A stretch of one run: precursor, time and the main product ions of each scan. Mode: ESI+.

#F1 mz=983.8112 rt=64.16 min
abundant (> 30 %):
966.2582, 642.9608, 965.4257, 660.9593, 926.1733, 967.1423
less abundant (10–30 %):
925.4099, 603.8862, 642.0520, 949.1630, 871.0814, 924.1866, 644.9180, 613.8929, 604.8547, 884.2778, 814.2983, 645.8264, 578.8025, 872.1897, 828.8999, 838.0464, 948.1270, 897.1599, 952.2677, 789.8938, 882.8546, 729.8792

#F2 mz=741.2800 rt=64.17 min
abundant (> 30 %):
723.9000, 722.8365
less abundant (10–30 %):
467.6589, 681.6783, 683.8083, 682.7573, 685.1318, 704.3307, 685.9017, 705.8518
low abundance (≤ 10 %):
600.7099, 610.0513, 625.0206, 439.5298, 700.0850, 709.9161, 614.8269, 574.9181, 677.7679, 698.8660, 724.7332, 363.2634, 668.0140, 388.3829, 428.5160, 623.9297, 587.8682, 725.3552

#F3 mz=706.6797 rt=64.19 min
abundant (> 30 %):
184.0732
low abundance (≤ 10 %):
264.2675, 123.1173, 688.7477, 335.2346, 562.6188, 233.1491, 185.1274, 282.2803, 248.8169, 112.0585, 413.0517, 459.9440, 374.3637, 501.5207, 662.7585

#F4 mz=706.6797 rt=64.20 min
abundant (> 30 %):
648.7797, 630.9174, 688.9602, 184.1584
less abundant (10–30 %):
687.9263, 579.4850, 689.9249
low abundance (≤ 10 %):
520.8418, 580.5490, 674.0588, 671.9517, 646.8575, 649.9282, 521.7214, 658.9580, 631.8588, 491.6726, 185.2062, 565.9202, 650.7781, 660.9203, 643.9325, 661.9818, 629.9465, 465.7414, 490.7527, 562.8701, 523.8113

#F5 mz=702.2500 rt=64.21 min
abundant (> 30 %):
685.2008, 364.3796, 371.2629, 683.9656, 297.2342
less abundant (10–30 %):
223.1956, 221.2231, 372.2513, 339.3977, 373.2429, 296.2358, 370.2740, 295.1820, 222.2519, 298.2244, 447.3557
low abundance (≤ 10 %):
445.2693, 369.2692, 299.2089, 225.1248, 224.1502, 643.8837, 446.4138, 209.1824, 207.0786, 521.1679, 283.2456, 519.3333

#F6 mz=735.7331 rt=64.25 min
abundant (> 30 %):
648.8557, 630.8900
less abundant (10–30 %):
184.1547, 717.9681, 716.9229, 652.8446, 691.8638
low abundance (≤ 10 %):
718.9686, 677.9382, 594.8737, 679.7543, 185.1597, 653.8596, 451.6841, 690.9146, 703.9961, 569.7947, 612.9078, 676.9790, 689.9634, 651.8398, 692.8496, 593.9283, 649.9615, 499.0545, 703.1570, 550.7964, 493.8555

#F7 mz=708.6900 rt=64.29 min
abundant (> 30 %):
690.9299, 650.7948, 691.8959, 690.1941, 663.6248
less abundant (10–30 %):
632.9243, 632.0020, 647.9106
low abundance (≤ 10 %):
675.0331, 673.7986, 648.9502, 610.8382, 677.0027, 666.6378, 651.6353, 588.8752, 494.7553, 184.1897, 609.7410, 454.5409, 652.8612, 606.9418, 519.7181, 395.4820, 672.5582, 549.6027, 667.8867, 177.0638

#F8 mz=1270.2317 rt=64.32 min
abundant (> 30 %):
1252.2538, 669.7371, 1104.6204, 810.0114, 586.5748, 454.3286
less abundant (10–30 %):
1172.8887, 667.6987, 573.7446, 1250.7327, 949.1084, 685.7587, 1060.2316, 666.8651, 709.6078, 1225.8225, 648.7112, 1112.3093, 605.6378, 658.7152, 585.6661, 309.8420, 891.2225, 1140.9946, 1170.3082, 836.4404, 1167.9143, 584.7202

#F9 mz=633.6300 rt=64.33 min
abundant (> 30 %):
265.2719, 266.2751, 264.2685
less abundant (10–30 %):
283.2822, 284.2852, 267.2784, 253.2713, 282.2787
low abundance (≤ 10 %):
615.6183, 254.2748, 252.2682, 95.0857, 109.1013, 97.1012, 285.2885, 121.1016, 123.1172, 96.0890, 110.1046, 135.1163, 603.6118, 255.2779, 136.1201, 111.1173, 93.0699, 98.1047, 122.1043

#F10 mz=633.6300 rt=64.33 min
abundant (> 30 %):
615.8152
less abundant (10–30 %):
614.8809, 603.8467
low abundance (≤ 10 %):
613.9659, 602.8933, 616.7986, 601.8861, 577.8131

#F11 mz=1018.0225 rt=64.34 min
abundant (> 30 %):
522.8285, 496.7310, 1000.1041
less abundant (10–30 %):
734.9399, 936.0010, 710.7878, 497.4907, 733.9286, 709.7592, 430.4850, 708.8818
low abundance (≤ 10 %):
853.0219, 429.4485, 934.8967, 417.4566, 450.6502, 975.0458, 985.9922, 652.8776, 679.9272, 782.1270, 521.9390, 449.7909, 960.1033, 651.8114, 575.9155, 599.8577, 629.7368

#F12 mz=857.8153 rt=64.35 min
abundant (> 30 %):
840.0374, 184.2011
less abundant (10–30 %):
841.0634, 800.0416, 717.0154, 798.2161, 822.0704
low abundance (≤ 10 %):
799.1270, 185.2372, 672.9258, 770.1061, 696.1543, 613.8828, 699.8326, 672.1353, 730.5573, 601.8018, 673.9763, 629.8811, 658.9531, 822.8668, 796.3037, 573.8672, 689.8578, 613.2180, 802.0369, 534.7834, 533.7092

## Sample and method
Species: Homo sapiens
MS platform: LTQ Orbitrap Velos
Study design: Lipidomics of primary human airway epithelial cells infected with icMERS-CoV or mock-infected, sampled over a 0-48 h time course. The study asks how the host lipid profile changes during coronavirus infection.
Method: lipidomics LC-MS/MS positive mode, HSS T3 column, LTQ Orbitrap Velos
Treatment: icMERS-CoV infection
Time: 48 h
Material: primary human airway epithelial cells
Title: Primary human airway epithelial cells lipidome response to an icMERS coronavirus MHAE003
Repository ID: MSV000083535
